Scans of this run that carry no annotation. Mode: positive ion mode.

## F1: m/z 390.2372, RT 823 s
223.1143 (5), 306.2123 (100), 307.1560 (18), 362.2672 (6)

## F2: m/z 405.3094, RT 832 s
155.1177 (4), 169.1331 (22), 170.1410 (92), 219.1234 (4), 291.1935 (20), 303.1806 (100), 321.1911 (10), 375.2505 (57), 405.3039 (67)

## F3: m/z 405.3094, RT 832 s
169.1764 (8), 170.1575 (30), 303.1617 (100), 375.2630 (78), 375.9323 (3), 387.2664 (8)

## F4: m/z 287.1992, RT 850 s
135.1002 (6), 149.0246 (15), 161.1233 (3), 163.1360 (7), 165.1242 (5), 175.0934 (6), 189.1910 (8), 201.1882 (7), 203.1440 (10), 205.1666 (3), 213.2062 (7), 217.1738 (15), 227.2542 (11), 229.1573 (10), 231.2214 (23), 241.2052 (14), 243.2299 (6), 245.1746 (15), 251.2802 (4), 259.2242 (17), 269.1479 (100), 270.2641 (6)

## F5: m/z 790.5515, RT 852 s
133.0854 (13), 177.1115 (3), 227.1998 (100), 605.5482 (12)

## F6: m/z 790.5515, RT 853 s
227.1967 (29), 359.2982 (4), 605.6595 (86), 773.6142 (100)

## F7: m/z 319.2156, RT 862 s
123.1605 (4), 135.1465 (6), 149.0375 (14), 151.1141 (6), 163.1083 (4), 165.1412 (8), 179.1101 (17), 191.1541 (6), 193.1837 (3), 197.1419 (56), 207.0775 (14), 217.2082 (9), 219.1987 (4), 235.2165 (4), 245.1998 (4), 259.2329 (3), 261.1796 (7), 263.0926 (73), 273.2799 (9), 283.2374 (5), 301.2077 (100), 302.2298 (4)

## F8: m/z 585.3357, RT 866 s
158.9699 (3), 216.0989 (54), 298.1664 (8), 331.1940 (4), 371.2216 (100), 453.3443 (4), 538.3899 (9)

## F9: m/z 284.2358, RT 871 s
124.0533 (5), 135.1631 (3), 137.1790 (7), 141.0403 (5), 149.1954 (4), 181.2301 (4), 215.0466 (4), 224.1509 (6), 229.1116 (5), 235.2950 (5), 239.2630 (5), 248.2706 (31), 253.2933 (3), 266.2731 (100), 267.2334 (10)

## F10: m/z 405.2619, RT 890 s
169.1331 (1), 170.1410 (4), 219.1229 (1), 291.1934 (5), 303.1805 (21), 321.1910 (2), 375.2504 (13), 405.2597 (100)

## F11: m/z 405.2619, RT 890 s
170.1384 (7), 303.1600 (100), 303.8548 (3), 375.2603 (87), 387.2710 (5), 405.2659 (99)

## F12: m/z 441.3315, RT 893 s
133.1351 (4), 291.2594 (6), 309.2921 (4), 315.1797 (100), 334.7128 (12), 335.3871 (6), 381.2184 (6), 385.1521 (4), 405.3096 (3), 423.3740 (19), 424.4493 (6), 432.6922 (3)

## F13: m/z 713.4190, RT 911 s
159.0872 (5), 216.1059 (73), 217.2067 (3), 298.2026 (66), 299.2166 (4), 416.3032 (11), 499.3565 (100), 500.4075 (10), 538.3804 (4), 581.4557 (35), 582.5268 (6), 613.3395 (7), 695.6535 (5), 696.5609 (5), 704.8476 (4)

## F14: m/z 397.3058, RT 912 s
149.0757 (4), 271.1555 (100), 275.1957 (15), 291.2263 (4), 309.3093 (6), 323.3350 (3), 337.3040 (7), 341.3007 (5), 351.2908 (12), 355.2523 (33), 361.3947 (6), 379.3099 (43), 380.2917 (5)

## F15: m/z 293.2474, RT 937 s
109.1039 (3), 167.1841 (3), 209.2140 (3), 237.2301 (4), 247.2581 (7), 257.2652 (24), 275.2670 (100), 276.1817 (4)

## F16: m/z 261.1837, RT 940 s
107.1199 (3), 123.1591 (4), 135.0735 (13), 139.1577 (9), 149.1538 (26), 159.1545 (3), 161.1972 (3), 163.1669 (18), 175.1639 (6), 177.1264 (50), 187.1480 (7), 189.1451 (5), 191.1575 (57), 201.1804 (8), 205.1964 (42), 215.2296 (5), 217.1487 (7), 219.2758 (8), 233.2146 (8), 243.2029 (100)

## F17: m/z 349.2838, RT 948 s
95.0643 (7), 97.1282 (8), 111.1422 (5), 119.0429 (5), 123.1263 (19), 125.0586 (6), 137.1764 (5), 151.1565 (10), 163.1847 (5), 191.2299 (15), 207.1810 (8), 209.1685 (5), 233.2378 (5), 235.2735 (6), 237.1957 (8), 265.1719 (5), 291.2922 (13), 293.3276 (7), 303.3236 (6), 305.2513 (6), 313.3828 (9), 331.3618 (100)

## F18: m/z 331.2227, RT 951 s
149.0660 (5), 191.2243 (4), 205.0908 (4), 209.2275 (7), 229.1976 (3), 247.2260 (6), 261.1349 (100), 271.2309 (4), 275.1468 (6), 279.2165 (3), 285.2159 (4), 303.2166 (7), 313.2610 (20)

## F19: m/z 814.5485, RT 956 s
255.2511 (25), 629.6222 (13), 797.5729 (100), 798.6448 (3), 805.7437 (7)

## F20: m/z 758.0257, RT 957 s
227.2306 (57), 228.2635 (68), 255.2793 (22), 340.0750 (70), 488.1718 (18), 503.3163 (19), 517.2703 (21), 565.3679 (17), 636.2580 (19), 645.6725 (29), 646.6102 (38), 649.8235 (19), 657.3386 (81), 658.2469 (83), 671.5702 (21), 682.6822 (22), 697.6594 (18), 722.7291 (39), 726.7631 (18), 739.4936 (36), 740.5473 (100), 741.6727 (66)

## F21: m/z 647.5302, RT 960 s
140.1429 (5), 508.3947 (3), 535.4060 (3), 545.3574 (1), 563.3679 (11), 591.3622 (1), 600.5309 (2), 629.4139 (1), 647.5293 (100)

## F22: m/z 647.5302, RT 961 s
140.1451 (5), 396.2876 (4), 460.4788 (4), 508.5021 (64), 526.5661 (9), 534.5895 (3), 535.4492 (100), 536.5440 (4), 545.4119 (18), 546.3588 (6), 547.2230 (4), 547.9684 (7), 563.4608 (56), 564.4310 (9), 591.4936 (8), 592.5051 (3), 600.5615 (33), 629.5399 (40), 630.5291 (9)

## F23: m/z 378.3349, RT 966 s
88.1188 (100), 99.0588 (12), 115.0601 (15), 123.0699 (11), 195.1568 (6), 227.2772 (10), 228.2268 (13), 248.1367 (9), 257.1960 (10), 260.0860 (15), 304.3249 (17), 318.1081 (11), 320.2670 (10), 322.2969 (12), 332.2412 (9), 333.2719 (15), 334.2654 (7), 336.3292 (8), 342.3376 (7), 360.2447 (83), 361.2387 (62), 363.2805 (7)

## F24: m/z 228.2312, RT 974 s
129.1250 (4), 158.0115 (3), 166.1980 (7), 169.9827 (13), 175.2281 (31), 193.1820 (84), 200.2315 (8), 210.1603 (44), 211.1568 (100)

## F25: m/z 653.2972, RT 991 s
165.0905 (8), 369.1808 (4), 523.1630 (6), 541.1727 (33), 551.2296 (3), 569.2384 (3), 579.2247 (14), 596.2263 (3), 597.2353 (60), 635.2877 (4), 653.2972 (100)

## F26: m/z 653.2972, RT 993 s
541.3019 (17), 546.8880 (4), 579.2822 (10), 581.3404 (5), 597.2707 (100), 598.2865 (8), 635.3307 (30)

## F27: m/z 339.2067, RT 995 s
151.1336 (4), 217.0780 (5), 265.2046 (5), 279.3346 (4), 281.2171 (3), 283.1606 (46), 293.2503 (20), 303.2617 (8), 321.3059 (100), 322.3497 (3)

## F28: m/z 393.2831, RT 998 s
271.2123 (3), 337.0874 (3), 357.3756 (3), 375.3341 (42), 376.2805 (100)

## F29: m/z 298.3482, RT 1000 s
238.1633 (3), 256.3116 (5), 263.2274 (16), 270.3298 (66), 280.2726 (100), 281.2529 (35), 282.0770 (5)

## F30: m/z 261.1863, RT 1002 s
107.1292 (10), 121.1329 (5), 123.1479 (7), 135.0669 (22), 139.1376 (8), 149.1545 (28), 151.1354 (8), 159.1836 (4), 173.1974 (3), 175.1639 (6), 177.1203 (48), 179.1929 (4), 187.1532 (7), 191.1342 (64), 201.2056 (8), 203.1869 (21), 205.1146 (33), 215.1297 (9), 217.2694 (17), 233.2800 (7), 243.1947 (100), 243.9852 (5)

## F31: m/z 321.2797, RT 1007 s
123.0778 (10), 149.0884 (9), 151.1598 (7), 163.1717 (8), 165.0894 (6), 179.1868 (8), 181.2072 (6), 195.0862 (8), 205.2185 (9), 209.1829 (24), 219.2058 (6), 223.2520 (6), 237.2432 (9), 245.2333 (5), 247.2857 (7), 251.1781 (9), 263.1270 (11), 265.2430 (13), 275.2357 (9), 285.3231 (9), 303.2255 (100), 304.2558 (6)

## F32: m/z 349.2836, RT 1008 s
97.1144 (10), 109.1238 (14), 111.0388 (6), 119.0814 (5), 123.1660 (18), 133.0957 (7), 137.1426 (10), 149.1599 (11), 163.2081 (6), 187.1232 (6), 191.1631 (21), 193.1989 (6), 203.2217 (5), 205.0628 (5), 209.1859 (6), 235.2668 (7), 237.1595 (7), 291.3048 (11), 293.2819 (9), 303.3708 (6), 313.2984 (11), 331.2910 (100)

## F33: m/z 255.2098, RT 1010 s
123.1634 (7), 131.1330 (9), 133.0457 (4), 137.1510 (6), 140.9747 (4), 145.0871 (23), 147.1081 (7), 149.1433 (4), 157.1107 (9), 159.1465 (11), 163.1968 (4), 171.1043 (19), 173.1533 (13), 185.1365 (18), 195.1183 (36), 199.1176 (100), 209.1367 (5), 213.1175 (20), 219.1690 (15), 227.2246 (8), 237.1939 (58), 238.2419 (4)

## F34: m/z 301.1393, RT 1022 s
135.1777 (6), 137.1064 (6), 149.1183 (24), 175.1985 (9), 179.2235 (9), 189.0886 (20), 201.2148 (6), 203.1800 (6), 213.1778 (5), 215.2243 (5), 217.1138 (100), 227.1400 (6), 231.1619 (9), 240.2883 (10), 241.2851 (9), 243.2695 (15), 245.2272 (32), 255.2360 (13), 259.2422 (11), 273.3329 (8), 283.3396 (89), 284.2720 (6)

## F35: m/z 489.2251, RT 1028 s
105.0305 (46), 119.1085 (29), 157.1319 (7), 203.0957 (8), 207.1170 (15), 209.1218 (16), 229.0675 (34), 230.9240 (7), 233.1632 (15), 247.0903 (17), 255.2991 (7), 265.0940 (25), 293.0463 (81), 369.1500 (73), 377.2346 (15), 383.1230 (100), 433.3142 (15), 443.2898 (8), 453.3494 (7), 471.3272 (45), 472.3867 (13), 480.7904 (11)

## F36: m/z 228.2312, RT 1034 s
166.1251 (4), 170.1844 (8), 175.1736 (35), 192.1818 (12), 193.1530 (88), 193.9092 (3), 210.2419 (24), 211.1804 (100)

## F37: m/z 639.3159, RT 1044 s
151.0151 (8), 181.0255 (10), 197.0720 (4), 255.2310 (3), 256.2346 (3), 283.1089 (3), 313.1186 (8), 331.1285 (4), 369.1811 (56), 377.0899 (8), 393.0845 (4), 394.0881 (7), 395.0895 (5), 433.1525 (14), 526.1824 (12), 527.1862 (30), 555.2616 (7), 582.2435 (18), 583.2482 (100), 611.3235 (49), 621.3057 (3), 639.3140 (35)

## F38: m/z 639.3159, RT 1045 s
369.1708 (8), 527.3555 (5), 582.2789 (20), 583.2510 (100), 611.3209 (74), 621.3365 (5), 622.3931 (7)

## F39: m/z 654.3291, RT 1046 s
181.0262 (5), 216.1210 (4), 283.1089 (6), 299.3141 (3), 313.1190 (22), 369.1813 (45), 487.1273 (10), 543.1887 (88), 581.2332 (6), 582.2330 (4), 598.2669 (3), 599.2507 (100), 610.4218 (3), 611.3241 (8), 637.3027 (3)

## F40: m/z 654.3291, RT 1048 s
543.1851 (5), 579.4627 (4), 599.2615 (60), 610.4706 (4), 611.4283 (4), 637.5675 (11), 638.3800 (100)

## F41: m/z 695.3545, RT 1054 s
255.2104 (4), 281.2285 (5), 283.1927 (12), 481.2440 (5), 495.4638 (6), 560.1624 (5), 565.4217 (7), 595.9584 (12), 618.9028 (6), 619.7061 (5), 632.3578 (8), 635.5678 (8), 637.2539 (20), 639.3483 (15), 646.0759 (8), 649.3752 (5), 660.6194 (6), 665.4821 (9), 677.5149 (41), 678.3936 (32), 686.6768 (100), 687.4668 (9)

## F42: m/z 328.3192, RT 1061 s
228.2325 (4), 253.1327 (3), 267.2894 (4), 283.3346 (4), 300.2520 (6), 310.3395 (100), 311.2427 (34)

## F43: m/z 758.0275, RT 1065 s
184.1674 (10), 255.2750 (19), 281.2543 (23), 282.3140 (13), 340.0092 (39), 603.5355 (7), 618.7217 (8), 645.5883 (19), 646.5364 (32), 659.4849 (5), 671.4224 (10), 695.3143 (5), 698.7553 (7), 707.5693 (5), 713.5558 (11), 722.4574 (29), 723.3716 (9), 739.5201 (14), 740.5522 (100), 741.5588 (44), 746.8937 (7), 749.0537 (7)

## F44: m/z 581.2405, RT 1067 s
147.1167 (5), 239.0464 (6), 337.0230 (29), 393.0855 (44), 469.1167 (23), 525.1790 (100), 526.1824 (8), 581.2412 (99)

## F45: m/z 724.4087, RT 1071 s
255.1968 (100), 364.2804 (10), 429.3028 (11), 539.3771 (14), 564.3091 (8), 583.8352 (14), 597.5939 (11), 633.4664 (8), 638.2421 (24), 661.4648 (19), 664.4563 (10), 666.4404 (16), 672.3490 (11), 679.4048 (9), 689.4929 (44), 694.8264 (20), 705.4396 (8), 706.4969 (44), 707.5312 (55), 715.2847 (10), 715.9246 (41), 716.5874 (8)

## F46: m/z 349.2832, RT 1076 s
97.0785 (10), 109.1208 (22), 111.1248 (8), 123.1316 (14), 125.0662 (9), 137.1688 (10), 149.1784 (15), 163.1661 (7), 165.1690 (7), 175.1642 (6), 187.1817 (6), 193.2223 (5), 205.1327 (6), 209.1954 (8), 235.2776 (14), 251.2911 (11), 289.3463 (7), 291.3369 (20), 293.3020 (6), 303.3223 (8), 313.3064 (12), 331.3394 (100)

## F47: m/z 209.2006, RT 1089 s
121.1502 (7), 123.1585 (3), 135.1323 (6), 139.1454 (11), 149.0778 (52), 151.1828 (6), 153.1252 (13), 163.0945 (10), 167.0233 (31), 181.1382 (6), 191.1295 (100)

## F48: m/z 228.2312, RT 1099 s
95.1341 (2), 111.1389 (2), 165.0556 (2), 175.1925 (20), 186.2392 (3), 192.2087 (6), 193.1979 (59), 201.2263 (2), 210.2101 (30), 228.2351 (100)

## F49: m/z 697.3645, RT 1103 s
305.1730 (3), 323.3669 (21), 339.8629 (5), 355.1141 (4), 407.2480 (3), 565.4294 (14), 568.8627 (5), 582.6230 (4), 590.8565 (60), 591.5038 (27), 592.4910 (7), 610.4647 (3), 623.5189 (3), 637.3319 (20), 638.3900 (6), 639.3585 (100), 651.5645 (4), 677.4373 (6), 679.5278 (11), 680.3797 (28), 688.3150 (4), 689.2344 (9)

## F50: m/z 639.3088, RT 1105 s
369.1814 (10), 393.0850 (4), 394.0884 (7), 395.0907 (7), 526.1823 (14), 527.1849 (31), 582.2439 (21), 583.2472 (100), 611.3245 (8), 639.3115 (20)

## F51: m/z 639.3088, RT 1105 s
527.2397 (3), 582.5417 (29), 583.3008 (100), 611.3822 (16)

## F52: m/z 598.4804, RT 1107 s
147.1400 (3), 255.1756 (22), 273.2231 (11), 291.1961 (13), 308.1423 (5), 487.4607 (7), 542.2113 (3), 563.5183 (4), 580.4619 (7), 581.4115 (100)

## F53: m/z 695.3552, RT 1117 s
283.3058 (6), 309.3247 (4), 635.4033 (4), 637.3907 (4), 639.4028 (3), 660.4502 (4), 664.9034 (7), 677.6858 (20), 678.5575 (5), 686.6064 (100)

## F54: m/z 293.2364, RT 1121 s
109.0895 (5), 123.1020 (5), 137.0898 (3), 149.1872 (5), 167.1003 (5), 181.1597 (4), 191.1769 (5), 195.1088 (3), 209.2343 (6), 219.2668 (4), 223.2760 (4), 235.2723 (6), 237.1960 (15), 247.1627 (8), 257.2281 (16), 273.1900 (4), 275.1989 (100)

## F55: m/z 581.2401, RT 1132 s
147.1166 (5), 239.0463 (6), 295.1086 (3), 337.0229 (30), 393.0854 (45), 394.0887 (3), 469.1165 (23), 525.1788 (100), 526.1823 (12), 581.2410 (98)

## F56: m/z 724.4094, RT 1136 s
310.1451 (12), 323.2024 (12), 364.3442 (23), 486.4315 (11), 539.4919 (20), 573.5005 (16), 582.4777 (14), 597.4783 (12), 605.5445 (14), 633.1932 (17), 637.4285 (27), 638.3498 (34), 647.4801 (12), 656.5498 (14), 661.4431 (54), 666.4428 (16), 688.6221 (33), 689.4745 (43), 694.2896 (20), 706.4155 (89), 707.5382 (100), 715.8585 (61)

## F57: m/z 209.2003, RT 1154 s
121.0881 (4), 125.1039 (4), 149.0233 (63), 151.1242 (6), 153.1400 (4), 165.2120 (5), 167.0197 (31), 181.2079 (7), 182.2186 (10), 191.0704 (100)

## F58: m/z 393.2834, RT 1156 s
123.1509 (4), 151.1978 (3), 271.2939 (4), 337.0772 (27), 347.3245 (5), 357.3705 (6), 375.3424 (66), 376.3142 (100)

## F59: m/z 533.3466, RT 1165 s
255.1920 (24), 391.3432 (7), 392.3802 (40), 403.4239 (14), 421.4227 (44), 431.3161 (7), 445.4310 (12), 459.4106 (7), 473.3603 (28), 474.2144 (10), 475.3495 (21), 477.3278 (6), 487.3157 (13), 488.3620 (11), 489.3375 (10), 497.4575 (15), 498.4198 (8), 503.2930 (7), 515.4135 (100), 516.4306 (32), 524.7109 (33), 525.4340 (14)

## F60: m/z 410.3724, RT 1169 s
140.1672 (3), 255.8888 (4), 288.2908 (4), 289.2357 (11), 294.1573 (4), 324.3574 (3), 336.3158 (3), 348.2947 (5), 350.2440 (5), 351.3133 (6), 354.3914 (5), 355.3056 (4), 364.3422 (8), 365.3467 (14), 366.4160 (4), 368.3456 (8), 369.3203 (18), 374.3745 (11), 375.3829 (4), 378.4413 (5), 392.3589 (100), 393.4048 (30)

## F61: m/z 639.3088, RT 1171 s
369.1813 (15), 393.0852 (4), 394.0885 (7), 395.0905 (6), 433.1523 (3), 526.1823 (14), 527.1851 (29), 582.2440 (20), 583.2472 (100), 611.3244 (12), 639.3122 (20)

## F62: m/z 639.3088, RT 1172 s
582.4335 (21), 583.3274 (100), 611.3926 (21)

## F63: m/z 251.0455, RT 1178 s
71.1053 (5), 111.0752 (7), 121.1318 (4), 123.0900 (12), 125.1539 (8), 137.1513 (7), 139.1283 (8), 149.1365 (10), 153.1771 (6), 163.1614 (8), 167.2081 (22), 177.2077 (5), 179.2320 (5), 191.2261 (6), 193.1790 (10), 195.2267 (6), 207.2298 (5), 209.2165 (6), 215.1483 (6), 233.2150 (100)

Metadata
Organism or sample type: Homo sapiens
Acquired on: LTQ Orbitrap Velos
Preparation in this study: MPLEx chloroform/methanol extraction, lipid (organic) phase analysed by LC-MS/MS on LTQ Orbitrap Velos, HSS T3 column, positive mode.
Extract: MPLEx chloroform phase (lipids)
Method: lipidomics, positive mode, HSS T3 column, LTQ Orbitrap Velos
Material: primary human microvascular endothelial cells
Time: 24 h
Treatment: icMERS-CoV infection
Data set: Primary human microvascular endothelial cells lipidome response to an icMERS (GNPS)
